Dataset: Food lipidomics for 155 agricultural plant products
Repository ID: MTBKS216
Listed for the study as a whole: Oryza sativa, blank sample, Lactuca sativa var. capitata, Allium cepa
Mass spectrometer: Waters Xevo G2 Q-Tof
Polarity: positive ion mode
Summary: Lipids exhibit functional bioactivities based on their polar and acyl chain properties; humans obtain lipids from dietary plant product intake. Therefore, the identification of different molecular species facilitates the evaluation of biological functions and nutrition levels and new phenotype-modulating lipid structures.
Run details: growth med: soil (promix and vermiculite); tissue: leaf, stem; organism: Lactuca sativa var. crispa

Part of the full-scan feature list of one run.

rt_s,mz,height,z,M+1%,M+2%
300,622.540,7.5e2,-,-,-
300,763.609,7.1e2,1,71,-
300,549.490,5.3e2,-,-,-
300,889.575,5.0e2,-,-,-
300,446.372,3.4e2,-,-,-
300,728.530,3.4e2,-,-,-
301,469.411,2.9e2,-,-,-
301,149.930,8.5e2,-,-,-
301,1017.743,7.9e2,-,-,-
301,188.958,7.8e2,-,-,-
301,623.548,5.1e2,-,-,-
301,167.033,3.0e2,-,-,-
303,690.513,1.4e3,1,23,-
303,904.580,1.0e3,-,-,-
303,992.624,5.0e2,-,-,-
305,887.566,1.5e3,1,81,-
305,925.561,8.2e2,-,-,-
305,598.437,8.0e2,-,-,-
305,170.128,5.6e2,-,-,-
305,856.682,4.5e2,-,-,-
305,991.625,4.4e2,-,-,-
305,853.649,4.1e2,-,-,-
305,685.535,3.2e2,-,-,-
305,735.602,3.0e2,-,-,-
306,800.645,1.4e3,-,-,-
306,840.626,1.1e3,-,-,-
306,927.537,1.1e3,-,-,-
306,581.476,9.8e2,-,-,-
306,445.368,8.9e2,-,-,-
306,688.499,4.1e2,-,-,-
308,714.505,1.5e3,1,32,-
308,391.289,8.6e2,-,-,-
308,716.530,5.7e2,-,-,-
310,601.524,1.1e3,1,37,-
310,712.495,1.0e3,-,-,-
312,1464.986,6.7e2,-,-,-
313,896.401,9.2e2,-,-,-
314,894.076,4.7e2,-,-,-
315,896.111,5.4e2,-,-,-
315,895.077,4.6e2,-,-,-
